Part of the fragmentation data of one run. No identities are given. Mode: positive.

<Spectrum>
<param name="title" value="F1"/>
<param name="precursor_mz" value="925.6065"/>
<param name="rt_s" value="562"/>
<peak_list>
<peak mass="925.6009" int="999"/>
<peak mass="923.6569" int="488"/>
<peak mass="923.1208" int="49"/>
<peak mass="922.6456" int="92"/>
<peak mass="921.6432" int="89"/>
<peak mass="255.2401" int="41"/>
<peak mass="228.2116" int="157"/>
<peak mass="227.2080" int="946"/>
<peak mass="199.1756" int="35"/>
<peak mass="177.1176" int="34"/>
<peak mass="133.0900" int="68"/>
</peak_list>
</Spectrum>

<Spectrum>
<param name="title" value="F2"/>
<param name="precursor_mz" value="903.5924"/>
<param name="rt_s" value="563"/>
<peak_list>
<peak mass="903.5864" int="882"/>
<peak mass="901.6041" int="44"/>
<peak mass="901.1093" int="36"/>
<peak mass="311.3046" int="34"/>
<peak mass="255.2400" int="40"/>
<peak mass="228.2112" int="161"/>
<peak mass="227.2077" int="999"/>
<peak mass="199.1746" int="39"/>
<peak mass="177.1181" int="37"/>
<peak mass="133.0902" int="83"/>
</peak_list>
</Spectrum>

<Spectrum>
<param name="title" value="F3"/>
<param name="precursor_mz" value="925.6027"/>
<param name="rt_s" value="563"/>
<peak_list>
<peak mass="925.6008" int="999"/>
<peak mass="923.6307" int="57"/>
<peak mass="923.1196" int="44"/>
<peak mass="921.6350" int="29"/>
<peak mass="255.2397" int="48"/>
<peak mass="228.2112" int="141"/>
<peak mass="227.2079" int="826"/>
<peak mass="199.1752" int="36"/>
<peak mass="177.1176" int="28"/>
<peak mass="133.0901" int="62"/>
<peak mass="89.0636" int="25"/>
</peak_list>
</Spectrum>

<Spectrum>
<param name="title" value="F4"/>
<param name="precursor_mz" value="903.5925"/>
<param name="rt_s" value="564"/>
<peak_list>
<peak mass="903.5869" int="999"/>
<peak mass="901.6077" int="39"/>
<peak mass="901.1068" int="40"/>
<peak mass="255.2401" int="48"/>
<peak mass="228.2109" int="147"/>
<peak mass="227.2079" int="929"/>
<peak mass="199.1756" int="37"/>
<peak mass="177.1173" int="32"/>
<peak mass="133.0900" int="63"/>
</peak_list>
</Spectrum>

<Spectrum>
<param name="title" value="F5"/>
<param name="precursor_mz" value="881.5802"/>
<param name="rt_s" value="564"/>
<peak_list>
<peak mass="881.5731" int="879"/>
<peak mass="879.6284" int="391"/>
<peak mass="878.6190" int="217"/>
<peak mass="877.6138" int="214"/>
<peak mass="255.2397" int="35"/>
<peak mass="228.2110" int="164"/>
<peak mass="227.2079" int="999"/>
<peak mass="199.1754" int="36"/>
<peak mass="133.0901" int="70"/>
</peak_list>
</Spectrum>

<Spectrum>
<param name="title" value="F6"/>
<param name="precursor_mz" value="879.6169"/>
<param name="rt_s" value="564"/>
<peak_list>
<peak mass="879.6277" int="179"/>
<peak mass="877.6143" int="409"/>
<peak mass="876.6026" int="103"/>
<peak mass="875.5987" int="68"/>
<peak mass="255.2401" int="43"/>
<peak mass="228.2115" int="155"/>
<peak mass="227.2079" int="999"/>
<peak mass="199.1761" int="37"/>
<peak mass="177.1176" int="34"/>
<peak mass="133.0900" int="71"/>
</peak_list>
</Spectrum>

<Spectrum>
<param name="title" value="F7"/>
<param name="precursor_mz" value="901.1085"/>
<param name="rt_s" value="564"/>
<peak_list>
<peak mass="901.1058" int="38"/>
<peak mass="255.2408" int="51"/>
<peak mass="228.2113" int="151"/>
<peak mass="227.2079" int="999"/>
<peak mass="199.1756" int="45"/>
<peak mass="183.1807" int="33"/>
<peak mass="177.1178" int="32"/>
<peak mass="133.0901" int="73"/>
</peak_list>
</Spectrum>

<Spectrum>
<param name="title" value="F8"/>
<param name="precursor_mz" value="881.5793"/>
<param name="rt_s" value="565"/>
<peak_list>
<peak mass="881.5738" int="999"/>
<peak mass="879.6103" int="42"/>
<peak mass="879.0924" int="33"/>
<peak mass="878.6172" int="41"/>
<peak mass="877.6136" int="42"/>
<peak mass="255.2405" int="40"/>
<peak mass="228.2111" int="163"/>
<peak mass="227.2079" int="998"/>
<peak mass="199.1757" int="35"/>
<peak mass="177.1176" int="31"/>
<peak mass="133.0910" int="67"/>
<peak mass="89.0638" int="32"/>
</peak_list>
</Spectrum>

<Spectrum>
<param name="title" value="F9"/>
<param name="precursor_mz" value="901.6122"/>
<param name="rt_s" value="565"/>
<peak_list>
<peak mass="901.6102" int="42"/>
<peak mass="255.2401" int="62"/>
<peak mass="228.2118" int="161"/>
<peak mass="227.2081" int="999"/>
<peak mass="199.1765" int="55"/>
<peak mass="177.1186" int="32"/>
<peak mass="133.0905" int="75"/>
</peak_list>
</Spectrum>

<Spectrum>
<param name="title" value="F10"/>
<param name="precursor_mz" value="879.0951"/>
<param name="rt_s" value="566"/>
<peak_list>
<peak mass="876.6033" int="66"/>
<peak mass="875.5996" int="101"/>
<peak mass="255.2403" int="53"/>
<peak mass="228.2112" int="152"/>
<peak mass="227.2081" int="999"/>
<peak mass="199.1759" int="54"/>
<peak mass="177.1185" int="32"/>
<peak mass="133.0901" int="74"/>
</peak_list>
</Spectrum>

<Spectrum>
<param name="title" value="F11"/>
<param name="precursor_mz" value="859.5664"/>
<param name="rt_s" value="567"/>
<peak_list>
<peak mass="859.5601" int="999"/>
<peak mass="255.2407" int="43"/>
<peak mass="228.2114" int="156"/>
<peak mass="227.2080" int="915"/>
<peak mass="199.1759" int="38"/>
<peak mass="133.0907" int="66"/>
</peak_list>
</Spectrum>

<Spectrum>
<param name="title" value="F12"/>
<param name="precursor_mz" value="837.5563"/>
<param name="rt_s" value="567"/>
<peak_list>
<peak mass="837.5455" int="859"/>
<peak mass="835.5914" int="47"/>
<peak mass="834.5916" int="107"/>
<peak mass="833.5874" int="65"/>
<peak mass="255.2404" int="40"/>
<peak mass="228.2112" int="166"/>
<peak mass="227.2080" int="999"/>
<peak mass="199.1758" int="32"/>
<peak mass="184.0796" int="31"/>
<peak mass="133.0905" int="70"/>
<peak mass="89.0639" int="31"/>
</peak_list>
</Spectrum>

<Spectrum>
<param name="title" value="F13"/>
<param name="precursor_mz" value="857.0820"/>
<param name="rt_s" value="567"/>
<peak_list>
<peak mass="255.2404" int="57"/>
<peak mass="228.2115" int="155"/>
<peak mass="227.2080" int="999"/>
<peak mass="199.1759" int="47"/>
<peak mass="183.1810" int="31"/>
<peak mass="177.1174" int="30"/>
<peak mass="133.0904" int="70"/>
</peak_list>
</Spectrum>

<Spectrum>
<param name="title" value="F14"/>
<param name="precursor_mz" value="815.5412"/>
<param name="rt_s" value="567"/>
<peak_list>
<peak mass="815.5319" int="760"/>
<peak mass="255.2393" int="41"/>
<peak mass="228.2113" int="177"/>
<peak mass="227.2079" int="999"/>
<peak mass="199.1757" int="34"/>
<peak mass="184.0794" int="186"/>
<peak mass="177.1175" int="31"/>
<peak mass="133.0904" int="69"/>
<peak mass="89.0635" int="31"/>
</peak_list>
</Spectrum>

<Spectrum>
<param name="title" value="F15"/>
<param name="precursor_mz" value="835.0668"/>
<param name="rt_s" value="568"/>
<peak_list>
<peak mass="255.2401" int="56"/>
<peak mass="228.2112" int="162"/>
<peak mass="227.2079" int="999"/>
<peak mass="199.1754" int="41"/>
<peak mass="133.0905" int="70"/>
</peak_list>
</Spectrum>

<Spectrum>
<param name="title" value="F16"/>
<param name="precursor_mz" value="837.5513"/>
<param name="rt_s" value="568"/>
<peak_list>
<peak mass="837.5463" int="999"/>
<peak mass="255.2394" int="45"/>
<peak mass="228.2116" int="145"/>
<peak mass="227.2079" int="893"/>
<peak mass="199.1756" int="42"/>
<peak mass="133.0905" int="57"/>
</peak_list>
</Spectrum>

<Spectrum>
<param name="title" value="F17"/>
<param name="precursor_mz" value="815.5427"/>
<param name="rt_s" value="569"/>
<peak_list>
<peak mass="815.5320" int="835"/>
<peak mass="255.2399" int="37"/>
<peak mass="228.2115" int="158"/>
<peak mass="227.2080" int="999"/>
<peak mass="199.1761" int="35"/>
<peak mass="184.0792" int="144"/>
<peak mass="133.0901" int="60"/>
</peak_list>
</Spectrum>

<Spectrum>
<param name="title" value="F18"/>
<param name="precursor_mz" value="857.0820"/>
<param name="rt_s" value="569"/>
<peak_list>
<peak mass="283.2720" int="32"/>
<peak mass="255.2404" int="72"/>
<peak mass="228.2112" int="156"/>
<peak mass="227.2080" int="999"/>
<peak mass="199.1758" int="62"/>
<peak mass="133.0905" int="70"/>
</peak_list>
</Spectrum>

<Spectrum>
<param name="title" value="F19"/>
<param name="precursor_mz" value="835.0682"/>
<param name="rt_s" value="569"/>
<peak_list>
<peak mass="255.2399" int="61"/>
<peak mass="228.2110" int="155"/>
<peak mass="227.2078" int="999"/>
<peak mass="199.1758" int="48"/>
<peak mass="183.1800" int="31"/>
<peak mass="133.0903" int="72"/>
</peak_list>
</Spectrum>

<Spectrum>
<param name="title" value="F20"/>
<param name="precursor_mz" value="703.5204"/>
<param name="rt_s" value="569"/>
<peak_list>
<peak mass="703.5205" int="999"/>
<peak mass="701.4974" int="14"/>
<peak mass="700.4940" int="50"/>
<peak mass="562.5433" int="12"/>
<peak mass="561.5421" int="29"/>
<peak mass="365.2764" int="19"/>
<peak mass="364.2749" int="57"/>
<peak mass="341.3102" int="17"/>
<peak mass="340.3054" int="93"/>
<peak mass="339.3005" int="397"/>
<peak mass="312.3062" int="24"/>
<peak mass="311.3038" int="16"/>
<peak mass="311.2637" int="19"/>
<peak mass="308.3080" int="14"/>
<peak mass="279.2771" int="39"/>
<peak mass="266.2918" int="18"/>
<peak mass="265.2587" int="15"/>
<peak mass="255.2428" int="12"/>
<peak mass="228.2137" int="17"/>
<peak mass="227.2073" int="92"/>
<peak mass="185.0826" int="16"/>
<peak mass="184.0791" int="277"/>
</peak_list>
</Spectrum>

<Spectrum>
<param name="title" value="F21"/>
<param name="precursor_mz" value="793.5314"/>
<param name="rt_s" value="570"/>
<peak_list>
<peak mass="790.5627" int="36"/>
<peak mass="255.2398" int="43"/>
<peak mass="228.2113" int="162"/>
<peak mass="227.2079" int="999"/>
<peak mass="199.1761" int="35"/>
<peak mass="185.0826" int="33"/>
<peak mass="184.0794" int="552"/>
<peak mass="183.1806" int="31"/>
<peak mass="133.0905" int="61"/>
</peak_list>
</Spectrum>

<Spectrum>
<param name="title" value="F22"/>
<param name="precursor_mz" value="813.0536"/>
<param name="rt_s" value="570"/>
<peak_list>
<peak mass="255.2399" int="56"/>
<peak mass="228.2118" int="151"/>
<peak mass="227.2080" int="999"/>
<peak mass="199.1762" int="52"/>
<peak mass="184.0793" int="245"/>
<peak mass="183.1809" int="30"/>
<peak mass="133.0907" int="68"/>
</peak_list>
</Spectrum>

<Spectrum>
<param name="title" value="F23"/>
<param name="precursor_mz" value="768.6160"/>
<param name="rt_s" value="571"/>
<peak_list>
<peak mass="768.6154" int="95"/>
<peak mass="228.2115" int="62"/>
<peak mass="227.2079" int="419"/>
<peak mass="185.0827" int="60"/>
<peak mass="184.0793" int="999"/>
</peak_list>
</Spectrum>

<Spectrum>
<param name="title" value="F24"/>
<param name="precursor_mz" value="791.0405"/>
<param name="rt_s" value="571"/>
<peak_list>
<peak mass="604.5577" int="48"/>
<peak mass="603.5547" int="99"/>
<peak mass="255.2400" int="45"/>
<peak mass="228.2113" int="147"/>
<peak mass="227.2076" int="999"/>
<peak mass="199.1759" int="44"/>
<peak mass="184.0793" int="364"/>
<peak mass="183.1799" int="34"/>
<peak mass="133.0905" int="72"/>
</peak_list>
</Spectrum>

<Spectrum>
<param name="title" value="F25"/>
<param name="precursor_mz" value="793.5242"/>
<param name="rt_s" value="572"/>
<peak_list>
<peak mass="793.5181" int="999"/>
<peak mass="255.2404" int="44"/>
<peak mass="228.2115" int="135"/>
<peak mass="227.2079" int="826"/>
<peak mass="199.1762" int="40"/>
<peak mass="185.0817" int="25"/>
<peak mass="184.0792" int="430"/>
<peak mass="183.1807" int="28"/>
<peak mass="133.0902" int="46"/>
</peak_list>
</Spectrum>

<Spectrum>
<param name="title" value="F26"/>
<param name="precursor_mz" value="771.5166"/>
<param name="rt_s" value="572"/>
<peak_list>
<peak mass="769.6184" int="51"/>
<peak mass="768.6165" int="75"/>
<peak mass="228.2113" int="102"/>
<peak mass="227.2079" int="573"/>
<peak mass="185.0823" int="68"/>
<peak mass="184.0792" int="999"/>
<peak mass="133.0902" int="34"/>
</peak_list>
</Spectrum>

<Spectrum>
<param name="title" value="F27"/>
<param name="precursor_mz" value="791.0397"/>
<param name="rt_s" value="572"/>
<peak_list>
<peak mass="604.5593" int="52"/>
<peak mass="603.5554" int="111"/>
<peak mass="255.2402" int="59"/>
<peak mass="228.2114" int="155"/>
<peak mass="227.2079" int="999"/>
<peak mass="199.1756" int="56"/>
<peak mass="184.0793" int="398"/>
<peak mass="183.1804" int="36"/>
<peak mass="133.0902" int="64"/>
</peak_list>
</Spectrum>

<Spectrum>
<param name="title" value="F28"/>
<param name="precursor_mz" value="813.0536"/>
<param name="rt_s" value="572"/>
<peak_list>
<peak mass="810.6282" int="53"/>
<peak mass="481.2773" int="31"/>
<peak mass="283.2730" int="60"/>
<peak mass="255.2397" int="73"/>
<peak mass="228.2114" int="160"/>
<peak mass="227.2079" int="999"/>
<peak mass="199.1751" int="70"/>
<peak mass="185.0815" int="34"/>
<peak mass="184.0793" int="554"/>
<peak mass="183.1804" int="41"/>
<peak mass="171.1432" int="50"/>
<peak mass="133.0902" int="73"/>
</peak_list>
</Spectrum>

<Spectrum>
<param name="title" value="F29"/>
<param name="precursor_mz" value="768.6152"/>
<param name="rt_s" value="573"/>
<peak_list>
<peak mass="768.6152" int="109"/>
<peak mass="255.2404" int="31"/>
<peak mass="228.2113" int="91"/>
<peak mass="227.2079" int="621"/>
<peak mass="185.0829" int="61"/>
<peak mass="184.0792" int="999"/>
<peak mass="133.0901" int="33"/>
</peak_list>
</Spectrum>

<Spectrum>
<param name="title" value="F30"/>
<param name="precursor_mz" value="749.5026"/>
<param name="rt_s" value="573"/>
<peak_list>
<peak mass="361.2858" int="67"/>
<peak mass="255.2400" int="47"/>
<peak mass="228.2109" int="163"/>
<peak mass="227.2078" int="999"/>
<peak mass="199.1762" int="43"/>
<peak mass="184.0793" int="227"/>
<peak mass="133.0906" int="57"/>
</peak_list>
</Spectrum>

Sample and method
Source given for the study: food metagenome
Mass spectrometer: maXis
Run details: material: pork product; treatment: cooked; method: C18 RP-UHPLC, positive polarity, Bruker maXis Impact; extract: ethanol
Data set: GFOP - Food - Plate5 meat
